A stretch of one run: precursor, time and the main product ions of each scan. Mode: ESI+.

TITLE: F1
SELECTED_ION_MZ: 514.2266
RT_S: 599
70.065 [40]
86.059 [50]
143.078 [61]
147.077 [52]
171.079 [171]
189.088 [58]
242.114 [47]
260.122 [999]
261.125 [88]
285.149 [53]
302.109 [41]
339.166 [129]
386.224 [64]
396.194 [62]
408.194 [164]
422.191 [53]
436.190 [60]
439.210 [54]
454.193 [206]
467.224 [206]
497.218 [41]
514.229 [61]

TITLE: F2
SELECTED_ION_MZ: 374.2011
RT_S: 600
73.048 [48]
74.051 [24]
199.176 [34]
227.179 [35]
261.142 [22]
267.999 [108]
268.998 [218]
269.997 [377]
271.976 [26]
284.053 [56]
316.072 [21]
342.036 [39]
356.066 [70]
356.169 [21]
357.064 [77]
358.068 [999]
374.201 [194]

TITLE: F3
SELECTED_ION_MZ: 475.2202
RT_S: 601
70.069 [413]
72.083 [239]
129.102 [331]
157.057 [387]
173.086 [371]
201.117 [250]
229.121 [747]
286.138 [238]
299.146 [549]
305.124 [416]
318.135 [440]
356.194 [266]
390.216 [279]
403.709 [496]
409.132 [428]
415.679 [288]
439.209 [259]
457.151 [226]
457.221 [660]
466.235 [228]
466.664 [381]
475.218 [999]

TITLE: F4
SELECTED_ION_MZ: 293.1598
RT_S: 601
86.100 [15]
129.108 [18]
130.097 [15]
136.073 [18]
136.083 [18]
147.043 [144]
158.967 [17]
165.054 [27]
182.076 [68]
189.021 [11]
189.075 [25]
195.109 [15]
216.101 [43]
235.022 [12]
247.099 [33]
247.113 [106]
248.093 [17]
259.106 [30]
275.140 [68]
275.155 [114]
276.132 [75]
293.161 [999]

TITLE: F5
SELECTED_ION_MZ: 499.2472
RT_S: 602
70.067 [80]
157.097 [170]
238.119 [135]
266.112 [172]
309.157 [109]
313.146 [101]
325.151 [325]
327.165 [91]
331.164 [290]
335.136 [497]
347.136 [101]
353.150 [571]
353.187 [77]
364.163 [228]
366.178 [262]
371.192 [266]
384.183 [369]
392.154 [999]
410.169 [286]
428.213 [97]
481.217 [455]
499.240 [836]

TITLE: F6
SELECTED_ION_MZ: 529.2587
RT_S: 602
155.080 [211]
159.079 [73]
187.074 [165]
187.108 [999]
199.100 [62]
227.108 [115]
244.128 [839]
258.142 [61]
297.159 [76]
298.149 [66]
326.145 [61]
343.156 [158]
343.193 [395]
343.212 [162]
373.185 [190]
383.193 [75]
430.199 [113]
440.231 [71]
465.241 [59]
483.260 [73]
511.253 [120]
529.255 [572]

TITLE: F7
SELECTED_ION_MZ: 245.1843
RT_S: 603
86.097 [345]
130.050 [39]
132.097 [47]
141.066 [46]
142.023 [21]
143.086 [31]
157.035 [87]
157.122 [22]
158.971 [22]
181.098 [32]
197.091 [999]
199.185 [49]
202.114 [43]
227.138 [156]
245.182 [905]

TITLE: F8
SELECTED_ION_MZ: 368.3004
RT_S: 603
120.081 [54]
127.083 [24]
130.159 [999]
136.076 [30]
177.107 [29]
223.111 [32]
240.132 [20]
265.936 [28]
266.135 [109]
280.086 [22]
304.104 [23]
329.698 [31]

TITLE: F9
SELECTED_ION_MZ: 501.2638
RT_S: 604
143.079 [80]
171.074 [152]
171.081 [49]
188.105 [54]
189.083 [49]
226.126 [45]
256.161 [57]
256.175 [57]
284.164 [256]
299.129 [44]
313.152 [84]
373.207 [999]
384.202 [46]
384.227 [85]
386.186 [70]
394.155 [47]
412.216 [305]
437.686 [62]
470.236 [34]
483.211 [117]
483.249 [39]
501.267 [261]

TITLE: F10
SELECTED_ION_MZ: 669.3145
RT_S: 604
70.066 [29]
127.088 [24]
238.117 [20]
244.121 [33]
256.135 [21]
268.124 [31]
394.157 [23]
408.183 [44]
414.195 [91]
414.220 [54]
426.189 [62]
435.204 [30]
481.200 [28]
511.247 [999]
541.273 [47]
568.250 [23]
568.288 [25]
576.259 [41]
594.282 [65]
651.298 [41]
669.315 [350]

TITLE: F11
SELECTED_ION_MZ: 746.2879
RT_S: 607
432.162 [206]
436.196 [207]
438.187 [173]
511.250 [149]
565.177 [157]
608.202 [163]
633.272 [194]
664.266 [198]
671.330 [214]
673.233 [228]
673.764 [214]
674.253 [171]
682.260 [488]
709.298 [176]
715.295 [206]
728.293 [223]
728.313 [386]
734.219 [179]
735.214 [239]
737.270 [732]
737.765 [359]
746.281 [999]

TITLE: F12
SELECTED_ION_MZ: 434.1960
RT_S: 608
70.066 [138]
129.064 [104]
155.082 [135]
159.080 [195]
171.080 [147]
187.074 [157]
200.100 [106]
227.097 [101]
244.126 [476]
254.122 [157]
272.119 [142]
284.120 [98]
301.157 [174]
315.163 [118]
381.165 [98]
382.169 [114]
396.194 [166]
397.172 [116]
398.203 [999]
408.182 [317]
414.202 [199]
426.202 [362]

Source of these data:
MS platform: TripleTOF 5600
Preparation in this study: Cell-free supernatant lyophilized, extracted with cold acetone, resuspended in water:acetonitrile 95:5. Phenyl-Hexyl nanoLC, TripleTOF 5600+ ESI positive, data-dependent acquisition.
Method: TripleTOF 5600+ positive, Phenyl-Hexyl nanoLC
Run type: medium control
Treatment: 1 M NaCl (optimal)
Material: culture medium
Title: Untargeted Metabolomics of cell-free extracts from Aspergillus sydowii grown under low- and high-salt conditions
